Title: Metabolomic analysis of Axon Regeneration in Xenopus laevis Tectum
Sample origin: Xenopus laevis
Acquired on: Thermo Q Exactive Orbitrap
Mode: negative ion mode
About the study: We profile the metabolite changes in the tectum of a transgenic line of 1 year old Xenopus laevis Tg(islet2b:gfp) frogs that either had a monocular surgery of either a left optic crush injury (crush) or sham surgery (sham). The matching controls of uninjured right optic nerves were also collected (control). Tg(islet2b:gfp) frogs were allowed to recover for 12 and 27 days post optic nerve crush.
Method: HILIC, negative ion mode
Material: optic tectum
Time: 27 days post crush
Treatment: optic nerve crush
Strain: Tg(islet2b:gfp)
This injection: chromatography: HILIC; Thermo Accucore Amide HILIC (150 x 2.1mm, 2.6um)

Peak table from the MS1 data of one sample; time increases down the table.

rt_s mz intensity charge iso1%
301 416.6086 2.8e3 - -
301 469.7127 2.7e3 - -
301 415.6473 2.6e3 - -
301 188.9325 2.4e3 - -
301 140.9118 2.3e3 - -
301 157.8622 2.2e3 - -
301 437.6877 2.2e3 - -
301 162.9117 2.1e3 - -
301 96.9209 2.1e3 - -
301 142.9089 2.0e3 - -
301 258.8192 2.0e3 - -
301 247.8902 1.9e3 - -
301 179.8412 1.8e3 - -
301 235.9260 1.6e3 - -
301 499.7235 1.4e3 - -
301 228.9027 1.4e3 - -
301 306.7725 1.3e3 - -
302 789.4629 2.2e3 - -
302 214.1346 1.4e3 - -
302 125.8719 1.4e3 - -
302 222.7946 1.3e3 - -
305 158.8459 3.2e4 - -
305 180.8990 1.9e4 - -
305 198.8080 8.5e3 - -
305 259.8164 7.5e3 - -
305 136.9088 4.0e3 - -
305 235.0835 2.8e3 - -
305 168.8748 2.5e3 - -
305 160.9146 2.3e3 - -
305 434.5795 1.8e3 - -
305 306.9194 1.8e3 - -
305 240.8553 1.5e3 - -
305 250.8842 1.3e3 - -
306 93.0067 4.0e3 - -
306 87.7179 2.0e3 - -
306 186.9175 1.3e3 - -
310 212.9788 1.4e3 - -
311 132.8668 3.5e4 - -
311 190.9279 2.7e4 - -
311 108.9008 2.3e4 - -
311 110.8979 1.4e4 - -
311 120.9267 1.3e4 - -
311 210.0614 1.1e4 - -
311 196.9465 7.5e3 - -
311 130.9566 5.4e3 - -
311 186.9176 5.4e3 - -
311 123.9010 4.9e3 - -
311 264.9346 4.5e3 - -
311 168.8568 3.9e3 - -
311 192.8628 3.2e3 - -
311 176.8887 3.2e3 - -
311 112.8949 2.9e3 - -
311 256.0495 2.6e3 - -
311 125.8988 1.5e3 - -
312 789.4492 1.5e3 - -
315 789.4630 1.6e3 - -
319 105.0181 4.6e3 - -
319 82.9529 3.3e3 - -
321 190.9279 3.2e4 - -
321 158.8458 2.5e4 - -
321 172.8672 2.2e4 - -
321 180.8990 2.0e4 - -
321 108.9008 1.9e4 - -
321 136.8621 1.7e4 - -
321 248.9605 1.5e4 - -
321 196.9465 1.4e4 - -
321 120.9267 1.3e4 - -
321 212.9206 1.0e4 - -
321 218.0932 9.5e3 - -
321 189.9310 8.5e3 - -
321 316.9481 8.1e3 - -
321 126.8800 7.5e3 - -
321 195.8104 7.5e3 - -
321 137.0082 7.1e3 - -
321 146.9377 6.8e3 - -
321 136.8609 6.8e3 - -
321 202.8917 6.7e3 - -
321 264.9347 6.6e3 - -
321 182.8961 6.5e3 - -
321 197.8074 6.1e3 - -
321 286.0811 5.2e3 - -
321 204.9437 4.6e3 - -
321 174.9553 4.5e3 - -
321 280.9085 4.2e3 - -
321 138.8589 4.1e3 - -
321 176.8887 3.4e3 - -
321 270.8798 3.3e3 - -
321 260.8510 3.1e3 - -
321 274.8901 3.0e3 - -
321 120.9278 2.9e3 - -
321 127.0002 2.9e3 - -
321 264.8612 2.9e3 - -
321 187.8605 2.3e3 - -
321 155.8733 2.3e3 - -
321 381.1604 2.0e3 - -
321 250.8220 1.7e3 - -
321 87.7147 1.5e3 - -
321 188.9146 1.4e3 - -
323 87.7160 1.5e3 - -
325 82.9706 1.7e4 - -
325 92.9268 5.7e3 - -
325 82.9529 4.3e3 - -
327 107.9927 1.4e3 - -
327 119.0339 1.4e3 - -
328 132.8668 2.7e4 - -
328 190.9279 1.5e4 - -
328 134.8650 1.2e4 - -
328 158.8458 1.0e4 - -
328 196.9465 6.9e3 - -
328 264.9346 6.7e3 - -
328 137.0081 4.3e3 - -
328 204.9437 2.6e3 - -
328 171.8703 1.4e3 - -
332 134.8638 8.0e3 - -
333 221.0527 1.1e4 - -
333 170.9435 5.6e3 - -
333 92.0058 5.5e3 - -
333 105.0182 5.4e3 - -
333 264.9347 4.8e3 - -
338 102.9556 1.3e4 - -
338 132.8667 6.9e3 - -
338 196.9464 6.0e3 - -
339 160.8412 2.0e4 - -
339 82.9707 1.5e4 - -
339 105.0181 1.3e4 - -
339 92.0058 9.8e3 - -
339 208.0643 9.2e3 1 16
339 92.9268 5.0e3 - -
339 218.0932 4.7e3 - -
339 82.9529 2.9e3 - -
339 87.7145 2.0e3 - -
339 217.0296 1.6e3 - -
339 119.0339 1.6e3 - -
339 84.9499 1.3e3 - -
340 180.8990 6.0e3 - -
340 223.0497 3.9e3 - -
340 248.8871 3.5e3 - -
340 172.9406 3.5e3 - -
340 123.9010 2.9e3 - -
340 230.8998 2.2e3 - -
340 257.9192 1.9e3 - -
340 256.9029 1.8e3 - -
340 126.8800 1.6e3 - -
340 158.8459 1.5e3 - -
341 789.4187 1.3e3 - -
342 258.9160 6.6e3 - -
342 215.0325 5.5e3 - -
342 94.9239 3.4e3 - -
342 228.9027 3.1e3 - -
342 146.9377 3.0e3 - -
342 296.8906 2.2e3 - -
342 316.8747 2.0e3 - -
342 244.8769 1.9e3 - -
342 130.9566 1.8e3 - -
342 136.9088 1.5e3 - -
342 280.9086 1.4e3 - -
342 179.9021 1.4e3 - -
342 789.4016 1.4e3 - -
342 87.7102 1.3e3 - -
343 128.9585 3.3e4 - -
343 248.9605 2.9e4 1 5
343 172.0873 2.6e4 - -
343 162.8383 2.6e4 - -
343 190.9279 1.6e4 - -
343 221.0527 1.4e4 - -
343 231.0816 1.4e4 - -
343 170.9435 1.2e4 - -
343 196.9465 1.2e4 - -
343 170.8701 1.0e4 - -
343 238.9316 1.0e4 - -
343 316.9482 1.0e4 - -
343 264.9347 1.0e4 - -
343 164.8354 9.6e3 - -
343 127.0003 8.2e3 - -
343 105.0182 8.1e3 - -
343 134.8639 8.0e3 - -
343 172.8672 6.3e3 - -
343 332.9222 6.0e3 - -
343 137.0081 5.3e3 - -
343 185.0756 5.2e3 - -
343 225.0614 5.0e3 - -
343 136.8621 5.0e3 - -
343 326.9037 4.5e3 - -
343 384.9357 4.3e3 - -
343 306.9194 4.2e3 - -
343 299.0694 4.1e3 - -
343 189.9310 4.1e3 - -
343 240.9287 4.1e3 - -
343 254.9058 4.0e3 - -
343 322.8932 3.4e3 - -
343 174.9554 3.1e3 - -
343 204.9438 3.0e3 - -
343 160.9147 2.8e3 - -
343 330.9639 2.6e3 - -
343 194.9882 2.5e3 - -
343 400.9095 2.4e3 - -
343 182.8961 2.4e3 - -
343 374.9069 2.3e3 - -
343 129.9748 2.3e3 - -
343 468.8971 2.1e3 - -
343 262.9765 2.1e3 - -
343 120.9267 2.1e3 - -
343 308.9165 1.6e3 - -
343 242.9434 1.2e3 - -
343 390.8811 1.2e3 - -
343 380.8521 1.2e3 - -
344 93.0067 3.2e3 - -
344 186.9176 3.0e3 - -
344 452.9233 2.2e3 - -
347 87.7141 1.6e3 - -
349 789.4346 1.9e3 - -
355 80.9736 1.5e4 - -
357 82.9706 7.8e3 - -
357 196.9465 6.8e3 - -
357 181.9758 1.6e3 - -
359 128.9585 1.4e4 - -
359 105.0182 8.9e3 - -
359 119.0339 1.4e3 - -
362 94.9239 2.8e3 - -
362 789.4235 1.5e3 - -
364 160.8412 1.9e4 - -
364 162.8383 1.7e4 - -
364 190.9279 1.1e4 - -
364 221.0527 8.7e3 - -
364 231.0816 7.3e3 - -
364 264.9347 5.9e3 - -
364 180.8990 5.9e3 - -
364 258.9161 5.2e3 - -
364 137.0082 4.6e3 - -
364 326.9037 4.3e3 - -
364 136.8621 4.0e3 - -
364 296.8906 1.7e3 - -
369 789.4064 2.0e3 - -
370 91.0022 2.9e4 - -
370 87.7144 1.4e3 - -
371 102.9556 2.1e4 - -
371 82.9706 1.1e4 - -
371 104.9526 6.4e3 - -
371 306.9194 4.6e3 - -
371 215.0325 3.9e3 - -
371 235.0837 1.4e3 - -
372 170.9435 1.5e4 - -
372 208.0643 1.4e4 - -
372 238.9316 1.2e4 - -
372 316.9481 1.1e4 - -
372 170.8701 9.4e3 - -
372 180.8990 8.2e3 - -
372 114.9888 1.9e3 - -
372 322.8934 1.5e3 - -
372 198.0492 1.5e3 - -
373 258.9161 9.4e3 - -
373 248.8871 4.0e3 - -
373 160.9146 3.0e3 - -
373 174.9554 2.8e3 - -
373 257.9191 2.6e3 - -
373 158.8459 2.5e3 - -
373 126.8799 2.0e3 - -
373 87.7150 1.4e3 - -
376 248.9605 3.2e4 1 4
376 190.9279 2.1e4 - -
376 128.9585 2.0e4 - -
376 132.8668 1.7e4 - -
376 196.0723 1.7e4 - -
376 164.8353 1.5e4 - -
376 134.8638 1.1e4 - -
376 172.8672 9.8e3 - -
376 134.8650 6.5e3 - -
376 218.0932 6.1e3 - -
376 210.0614 6.1e3 - -
376 189.9310 6.1e3 - -
376 384.9358 6.0e3 - -
376 113.9878 5.9e3 - -
376 264.0604 5.7e3 - -
376 326.9036 5.4e3 - -
376 172.9405 5.1e3 - -
376 130.0612 4.9e3 - -
376 92.9268 4.9e3 - -
376 136.8621 4.7e3 - -
376 146.9377 4.3e3 - -
376 204.9437 4.3e3 - -
376 374.9069 3.8e3 - -
376 129.9747 3.5e3 - -
376 228.9027 3.4e3 - -
376 182.8961 3.1e3 - -
376 332.0479 2.9e3 - -
376 194.9882 2.7e3 - -
376 262.9763 2.7e3 - -
376 394.8911 2.2e3 - -
376 316.8748 2.2e3 - -
376 166.8324 2.1e3 - -
376 272.9319 1.8e3 - -
376 87.7113 1.3e3 - -
379 789.4846 1.3e3 - -
379 789.4381 1.2e3 - -
383 196.0723 1.8e4 - -
383 190.9279 1.6e4 - -
383 170.8701 1.4e4 - -
383 170.9435 1.0e4 - -
383 221.0527 8.9e3 - -
383 134.8639 8.2e3 - -
383 180.8990 6.2e3 - -
383 146.9377 3.7e3 - -
383 137.0082 3.6e3 - -
383 264.0604 3.6e3 - -
383 104.9527 3.1e3 - -
383 306.9195 3.0e3 - -
383 198.0492 1.8e3 - -
385 112.9845 2.8e4 - -
386 102.9556 8.3e3 - -
386 130.0612 2.9e3 - -
386 332.0481 1.7e3 - -
386 87.7161 1.5e3 - -
388 87.7153 1.5e3 - -
388 208.9342 1.3e3 - -
389 87.7168 1.2e3 - -
390 80.9736 2.8e4 - -
390 102.9556 1.4e4 - -
390 258.9161 6.2e3 - -
390 105.0182 6.1e3 - -
390 92.0058 6.0e3 - -
390 104.9527 4.8e3 - -
390 248.8871 4.0e3 - -
390 194.9883 2.1e3 - -
390 394.8911 1.6e3 - -
391 180.9724 3.6e4 - -
391 172.0873 3.4e4 - -
391 248.9605 2.1e4 - -
391 190.9279 1.6e4 - -
391 132.8668 1.5e4 - -
391 164.8354 1.3e4 - -
391 208.0643 1.1e4 - -
391 170.8701 1.1e4 - -
391 128.9585 1.0e4 - -
391 134.8639 1.0e4 - -
391 170.9435 9.8e3 - -
391 316.9481 8.7e3 - -
391 172.8672 7.5e3 - -
391 134.8651 7.3e3 - -
391 238.9316 6.7e3 - -
391 189.9310 6.0e3 - -
391 180.8990 5.8e3 - -
391 136.8621 4.4e3 - -
391 384.9357 4.3e3 - -
391 210.0614 4.2e3 - -
391 137.0082 3.9e3 - -
391 264.9346 3.5e3 - -
391 264.0604 3.2e3 - -
391 128.8770 1.9e3 - -
391 119.9457 1.2e3 - -
392 87.7193 1.6e3 - -
392 87.7199 1.3e3 - -
395 87.7176 1.5e3 - -
395 789.4560 1.3e3 - -
397 230.8998 2.4e3 - -
399 80.9736 2.2e4 - -
402 132.8669 3.7e4 - -
402 164.8354 3.3e4 - -
402 190.9279 3.0e4 - -
402 102.9557 2.7e4 - -
402 248.9605 2.7e4 - -
402 170.8701 2.7e4 - -
402 208.0643 2.3e4 1 10
402 134.8640 2.3e4 - -
402 128.9585 1.7e4 - -
402 92.0058 1.6e4 - -
402 172.8672 1.5e4 - -
402 170.9435 1.4e4 - -
402 258.9161 1.3e4 - -
402 180.8990 1.2e4 - -
402 196.0723 1.1e4 - -
402 82.9529 1.1e4 - -
402 136.8621 1.0e4 - -
402 316.9481 8.7e3 - -
402 189.9310 8.0e3 - -
402 238.9316 7.9e3 - -
402 221.0527 7.5e3 - -
402 248.8872 7.0e3 - -
402 218.0932 6.8e3 - -
402 92.9268 6.8e3 - -
402 326.9037 6.5e3 - -
402 215.0325 6.3e3 - -
402 158.8459 6.1e3 - -
402 204.9437 6.1e3 - -
402 93.0067 5.8e3 - -
402 146.9377 5.6e3 - -
402 196.9465 5.5e3 - -
402 306.9194 5.1e3 - -
402 113.9879 4.9e3 - -
402 84.9499 4.6e3 - -
402 264.9347 4.4e3 - -
402 127.0002 4.4e3 - -
402 166.8325 4.2e3 - -
402 384.9358 4.0e3 - -
402 231.0816 4.0e3 - -
402 94.9238 3.8e3 - -
402 172.9406 3.8e3 - -
402 174.9554 3.8e3 - -
402 126.8800 3.6e3 - -
402 316.8748 3.6e3 - -
402 89.0232 3.6e3 - -
